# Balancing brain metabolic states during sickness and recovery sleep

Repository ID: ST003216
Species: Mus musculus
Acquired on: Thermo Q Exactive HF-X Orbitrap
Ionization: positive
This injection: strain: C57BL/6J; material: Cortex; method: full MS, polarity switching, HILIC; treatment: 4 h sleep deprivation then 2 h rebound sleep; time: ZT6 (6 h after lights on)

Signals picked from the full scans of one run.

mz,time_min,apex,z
118.086,7.02,2.9e7,-
118.086,7.04,3.6e7,-
124.100,7.04,3.3e7,-
214.091,7.04,6.6e6,-
124.100,7.10,6.3e7,-
212.095,7.12,1.7e8,-
118.086,7.12,7.8e7,1
194.084,7.12,1.2e7,-
114.091,7.12,9.7e6,-
72.081,7.12,8.5e6,1
124.100,7.13,6.0e7,-
171.113,7.13,9.3e6,-
77.091,7.13,8.9e6,-
118.086,7.15,7.0e7,1
130.086,7.15,1.0e7,1
116.071,7.19,7.5e6,-
104.071,7.21,2.0e7,-
122.084,7.25,5.4e7,-
104.071,7.25,2.1e7,-
116.071,7.27,9.1e7,-
116.071,7.30,2.2e8,-
122.084,7.38,2.6e8,1
116.071,7.38,2.4e8,1
121.081,7.38,8.1e6,-
70.065,7.38,7.9e6,1
117.074,7.40,1.5e7,1
116.071,7.42,2.5e8,1
118.086,7.51,7.2e6,-
104.070,7.57,2.6e7,-
171.113,7.57,7.6e6,-
284.099,7.57,6.2e6,1
152.057,7.61,7.4e6,1
114.091,7.64,1.0e7,-
184.088,7.66,3.6e7,-
165.054,7.66,6.8e6,-
162.112,7.68,4.5e8,1
163.116,7.68,3.5e7,1
174.085,7.70,1.1e7,-
247.057,7.70,6.9e6,1
160.133,7.72,1.3e7,-
138.082,7.72,8.1e6,1
167.061,7.72,6.8e6,1
192.108,7.74,8.4e7,-
182.081,7.74,5.5e7,1
184.088,7.74,4.4e7,1
146.117,7.74,3.9e7,-
161.092,7.74,2.6e7,1
165.055,7.74,8.6e6,1
145.100,7.76,1.4e7,1
174.085,7.76,1.2e7,-
149.023,7.76,7.8e6,-
160.133,7.77,2.1e7,1
213.098,7.77,1.4e7,-
214.091,7.77,7.8e6,1
104.071,7.79,2.8e7,-
114.091,7.79,1.0e7,-
171.113,7.89,7.4e6,-
118.086,7.93,8.0e6,-
104.071,7.96,2.8e7,-
175.108,8.00,1.6e7,1
292.102,8.08,8.5e6,1
310.113,8.09,2.3e7,1
274.092,8.09,1.6e7,1
122.081,8.09,7.9e6,1
332.095,8.09,7.9e6,1
104.071,8.25,2.7e7,-
120.066,8.25,8.3e6,-
104.071,8.28,2.7e7,-
102.055,8.32,1.2e7,-
214.091,8.36,7.8e6,-
194.085,8.36,7.4e6,-
171.113,8.36,6.7e6,-
212.095,8.38,1.7e8,-
120.065,8.38,1.3e8,1
104.071,8.38,2.3e7,-
102.055,8.38,1.5e7,1
149.023,8.40,7.4e6,-
198.097,8.41,6.4e6,1
258.110,8.47,5.1e8,-
191.103,8.47,6.9e6,1
167.048,8.51,8.9e6,-
258.110,8.53,2.1e9,-
251.037,8.54,8.7e7,1
143.048,8.54,3.0e7,1
501.065,8.54,7.5e6,1
626.080,8.54,7.0e6,-
127.021,8.54,6.3e6,-
126.022,8.56,7.7e8,1
127.025,8.56,1.7e7,-
258.102,8.56,1.6e7,-
258.142,8.56,1.2e7,1
258.145,8.56,1.2e7,1
104.107,8.58,5.4e7,1
259.107,8.58,6.3e6,-
258.110,8.60,2.6e9,1
184.073,8.60,2.1e7,1
362.083,8.60,1.8e7,-
284.106,8.60,1.0e7,1
262.103,8.60,9.6e6,2
125.000,8.60,7.2e6,-
